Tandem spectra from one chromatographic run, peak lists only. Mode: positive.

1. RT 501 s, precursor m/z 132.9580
MZ	Int. (%)
87.076	14
88.057	8
89.003	100
90.040	7
97.060	3
101.036	44
105.072	13
115.051	5
116.102	2

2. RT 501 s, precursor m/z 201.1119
MZ	Int. (%)
101.123	5
111.083	26
129.068	91
147.066	8
153.185	2
155.031	11
157.069	3
165.105	3
169.030	4
170.967	6
173.032	3
183.097	100

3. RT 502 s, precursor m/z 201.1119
MZ	Int. (%)
101.112	4
111.105	30
129.125	93
147.086	7
155.046	11
157.010	2
169.043	4
170.975	5
173.149	3
183.127	100

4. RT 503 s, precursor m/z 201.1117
MZ	Int. (%)
101.098	4
111.074	27
129.069	92
147.064	7
152.988	3
155.044	11
157.078	3
165.140	2
169.078	6
170.996	5
173.098	3
183.059	100

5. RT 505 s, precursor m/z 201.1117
MZ	Int. (%)
101.079	4
111.070	28
129.071	93
147.053	7
155.024	10
157.006	3
165.115	3
169.077	6
171.068	6
173.150	2
183.076	100

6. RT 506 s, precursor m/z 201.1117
MZ	Int. (%)
101.099	4
111.113	29
129.102	96
147.157	7
153.090	2
155.046	11
157.051	3
165.134	3
169.002	5
171.013	5
173.134	3
183.094	100

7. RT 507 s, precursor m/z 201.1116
MZ	Int. (%)
111.119	27
129.095	91
147.089	6
155.050	11
157.021	2
165.136	3
169.044	5
171.023	4
173.115	3
183.096	100

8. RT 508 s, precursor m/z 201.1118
MZ	Int. (%)
111.074	30
129.058	100
147.065	8
153.136	2
155.017	12
156.992	2
165.100	2
169.023	4
171.023	5
173.055	3
183.089	100

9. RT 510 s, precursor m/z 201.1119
MZ	Int. (%)
111.100	29
129.110	91
147.112	7
155.048	13
157.099	3
165.163	2
169.029	6
171.001	6
173.130	3
183.093	100

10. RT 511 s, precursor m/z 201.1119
MZ	Int. (%)
101.123	4
111.090	27
129.017	100
147.079	7
153.126	3
155.056	13
157.011	3
165.088	2
169.038	5
171.031	6
173.112	3
183.075	97

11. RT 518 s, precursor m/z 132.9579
MZ	Int. (%)
88.101	8
89.005	100
91.123	2
97.104	2
101.046	47
105.101	19
115.093	5

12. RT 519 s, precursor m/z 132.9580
MZ	Int. (%)
86.116	12
87.076	20
88.068	8
89.005	100
90.044	7
91.072	3
97.110	4
101.037	58
105.069	19
115.040	7

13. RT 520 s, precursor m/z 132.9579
MZ	Int. (%)
87.082	15
88.125	6
88.998	100
90.043	7
101.056	55
105.081	21
115.116	5

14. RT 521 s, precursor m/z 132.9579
MZ	Int. (%)
86.123	17
87.071	16
88.034	7
88.989	100
90.120	6
91.118	3
97.067	4
101.014	59
105.083	17
115.126	6
119.007	2

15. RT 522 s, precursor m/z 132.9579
MZ	Int. (%)
87.072	16
88.085	9
88.995	100
90.075	7
97.064	3
101.050	60
105.113	18
115.150	6

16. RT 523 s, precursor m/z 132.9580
MZ	Int. (%)
88.114	8
88.977	100
90.082	8
97.103	3
101.046	62
115.085	7

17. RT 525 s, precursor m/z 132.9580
MZ	Int. (%)
86.118	11
87.063	15
88.072	6
88.990	100
90.028	7
91.114	3
97.053	3
101.019	63
105.084	19
115.075	7

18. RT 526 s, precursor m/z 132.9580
MZ	Int. (%)
87.076	15
88.984	100
97.092	2
101.037	55
105.142	18

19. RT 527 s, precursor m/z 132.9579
MZ	Int. (%)
87.082	19
88.068	7
89.014	100
90.075	7
91.124	3
101.052	66
105.119	23
115.100	5

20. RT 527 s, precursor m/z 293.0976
MZ	Int. (%)
132.177	100
134.137	3
247.159	62
249.104	3
261.210	3
275.223	7

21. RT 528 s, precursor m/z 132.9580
MZ	Int. (%)
86.113	15
87.050	18
88.039	7
88.983	100
90.012	9
100.996	60
105.016	16
115.073	5

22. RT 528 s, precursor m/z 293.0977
MZ	Int. (%)
114.132	3
132.136	100
134.120	3
247.110	65
249.126	3
261.099	3
275.167	7

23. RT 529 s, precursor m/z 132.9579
MZ	Int. (%)
87.065	14
88.078	8
88.965	100
90.112	8
91.115	3
97.096	3
101.028	60
105.101	17
115.042	7

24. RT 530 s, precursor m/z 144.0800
MZ	Int. (%)
83.067	3
84.117	57
85.096	7
88.116	3
96.135	2
100.057	6
101.025	25
102.087	12
109.138	4
112.033	100
113.081	5
115.075	7
117.093	60
126.112	66
127.142	47

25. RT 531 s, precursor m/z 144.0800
MZ	Int. (%)
84.049	21
89.107	3
100.097	4
108.119	4
112.131	72
118.139	18
126.087	20
127.134	100
129.102	5

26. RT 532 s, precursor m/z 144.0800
MZ	Int. (%)
72.978	6
84.109	40
98.969	57
100.068	19
101.049	12
102.124	7
109.005	23
113.015	6
114.956	4
116.129	44
118.154	9
127.137	100
128.108	11

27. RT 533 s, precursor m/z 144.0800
MZ	Int. (%)
70.091	3
84.043	11
85.036	7
88.123	8
98.127	33
99.133	27
102.132	7
111.109	15
116.124	17
117.116	47
127.150	100
128.165	15
130.873	2

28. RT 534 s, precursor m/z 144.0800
MZ	Int. (%)
74.058	9
85.081	7
91.125	4
99.093	26
112.137	46
114.924	6
116.118	7
117.143	100
118.073	3
127.094	59
128.000	6

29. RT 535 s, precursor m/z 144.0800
MZ	Int. (%)
80.081	5
88.073	22
102.021	14
109.150	6
115.103	12
117.149	100
129.051	6

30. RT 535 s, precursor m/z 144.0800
MZ	Int. (%)
101.132	5
111.050	4
113.130	31
117.073	100
117.936	3
126.131	52
128.146	4
137.129	10

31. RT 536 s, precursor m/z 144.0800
MZ	Int. (%)
85.113	12
101.130	5
104.004	3
109.138	4
113.053	4
127.065	100
127.963	10

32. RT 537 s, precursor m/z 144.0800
MZ	Int. (%)
72.941	2
76.089	3
84.094	21
85.046	3
88.119	6
99.088	34
100.065	4
101.089	3
102.099	3
111.104	11
112.152	32
113.098	12
117.110	16
127.037	100
130.010	3

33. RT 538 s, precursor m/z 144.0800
MZ	Int. (%)
85.074	8
88.097	5
98.129	21
99.133	31
101.015	10
102.106	9
108.996	2
111.090	6
112.033	43
114.083	3
114.994	3
116.158	5
117.059	11
125.993	37
127.105	100

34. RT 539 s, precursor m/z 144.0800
MZ	Int. (%)
72.021	2
84.048	22
88.078	6
99.068	27
101.120	4
102.141	9
102.953	3
109.022	4
112.043	42
115.082	3
116.023	9
127.040	100

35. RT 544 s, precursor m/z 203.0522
MZ	Int. (%)
85.033	52
102.958	19
111.079	25
113.071	4
116.069	12
119.162	5
123.142	7
129.051	31
130.163	4
131.117	17
132.163	14
133.156	9
145.129	7
147.127	11
150.095	8
157.076	65
158.173	9
159.093	22
160.187	38
161.188	12
171.022	48
172.120	7
173.010	89
174.186	16
175.092	31
185.021	100
185.987	4
188.177	18

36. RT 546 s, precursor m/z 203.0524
MZ	Int. (%)
84.987	89
101.085	3
102.973	29
111.119	14
116.074	15
125.164	3
129.171	22
130.173	4
131.070	18
132.146	20
133.171	8
139.160	4
143.028	17
147.130	5
150.129	10
157.021	88
158.190	11
159.132	29
161.187	9
167.104	3
171.038	44
172.989	84
174.187	15
175.141	26
183.168	4
185.036	100
186.039	5
188.202	27

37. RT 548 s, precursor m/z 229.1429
MZ	Int. (%)
83.107	4
101.113	3
111.067	6
129.101	33
141.181	4
144.998	3
147.059	39
183.171	2
185.062	2
186.117	2
187.107	5
193.137	11
197.041	6
201.159	3
211.125	100

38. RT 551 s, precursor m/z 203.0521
MZ	Int. (%)
84.992	69
95.123	4
103.084	11
107.109	10
116.079	9
129.020	23
130.155	9
131.104	19
132.124	12
143.072	44
145.159	13
146.155	7
149.142	4
150.116	9
155.152	5
156.933	52
159.046	52
160.099	45
161.062	23
170.118	3
171.010	60
173.041	56
175.111	36
183.160	4
185.037	100
186.059	5
187.184	13
188.116	16

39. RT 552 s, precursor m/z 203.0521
MZ	Int. (%)
85.024	59
103.110	4
116.118	18
121.119	5
129.101	19
131.158	31
132.133	27
133.162	12
135.137	4
142.164	100
145.184	17
147.163	7
150.103	15
157.160	63
158.102	7
159.086	63
160.088	40
161.195	16
162.136	5
167.144	8
171.127	51
172.159	9
173.107	73
174.099	12
175.126	59
183.235	7
185.115	84
188.213	21

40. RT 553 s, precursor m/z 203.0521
MZ	Int. (%)
84.963	41
102.964	7
116.005	10
129.025	11
131.137	19
132.152	18
133.117	13
139.054	5
142.139	54
143.148	27
145.120	5
147.152	13
150.093	6
157.002	44
158.182	14
159.035	38
160.110	45
161.198	27
167.014	5
171.049	54
172.173	6
173.025	100
174.173	6
175.191	39
184.163	7
185.105	77
187.162	7
188.181	12

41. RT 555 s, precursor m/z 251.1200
MZ	Int. (%)
190.905	8
193.218	2
194.164	2
205.048	10
206.105	3
207.050	7
208.964	4
215.239	2
219.030	21
223.023	100
233.259	16
237.050	2

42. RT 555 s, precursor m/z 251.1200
MZ	Int. (%)
191.068	7
205.106	8
207.039	4
209.023	3
215.126	2
219.004	20
223.000	100
233.128	13
237.080	3

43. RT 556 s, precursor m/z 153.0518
MZ	Int. (%)
93.128	13
95.102	6
107.128	24
109.122	7
121.110	97
123.138	6
125.099	62
135.114	100
139.170	9

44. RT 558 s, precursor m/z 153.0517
MZ	Int. (%)
81.106	6
107.122	16
110.117	2
111.102	17
117.068	3
121.048	100
123.134	2
125.071	50
135.078	87
136.107	6
137.093	2
138.997	6

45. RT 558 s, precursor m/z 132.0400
MZ	Int. (%)
86.096	100
87.031	5
88.063	18
88.992	80
90.064	22
100.078	10
102.119	5
104.054	5
105.090	8
114.078	5

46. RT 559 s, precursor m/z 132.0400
MZ	Int. (%)
86.114	93
87.068	4
88.049	13
88.990	100
90.041	16
100.031	9
102.115	4
105.137	10
114.031	6
115.063	2

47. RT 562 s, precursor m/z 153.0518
MZ	Int. (%)
93.129	9
111.129	15
117.123	3
121.070	100
123.080	4
124.148	3
125.106	42
135.074	62
136.100	5
139.081	4

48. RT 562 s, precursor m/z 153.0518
MZ	Int. (%)
81.079	4
93.099	10
97.099	5
107.123	14
109.044	6
111.106	15
121.075	100
123.070	4
125.088	38
135.061	70
136.110	6
139.167	6

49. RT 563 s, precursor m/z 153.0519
MZ	Int. (%)
81.101	3
93.084	13
95.099	6
107.087	12
109.114	6
111.124	16
121.031	100
123.102	4
125.114	38
135.072	75
136.039	4
139.110	5

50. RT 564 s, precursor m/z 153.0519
MZ	Int. (%)
83.076	5
93.090	9
95.110	4
97.131	5
107.114	14
111.097	11
121.060	100
122.068	3
125.072	33
135.068	74
136.144	3
139.169	7

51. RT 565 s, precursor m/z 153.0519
MZ	Int. (%)
83.107	6
93.097	8
97.127	3
107.107	15
110.144	3
111.129	17
121.072	100
125.078	41
135.118	73
136.179	5
139.011	9

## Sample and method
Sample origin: Homo sapiens
Mass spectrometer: LTQ Orbitrap Velos (Thermo Scientific)
Material: maternal plasma
Study: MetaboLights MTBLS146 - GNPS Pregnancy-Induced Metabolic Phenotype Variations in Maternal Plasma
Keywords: Homo sapiens
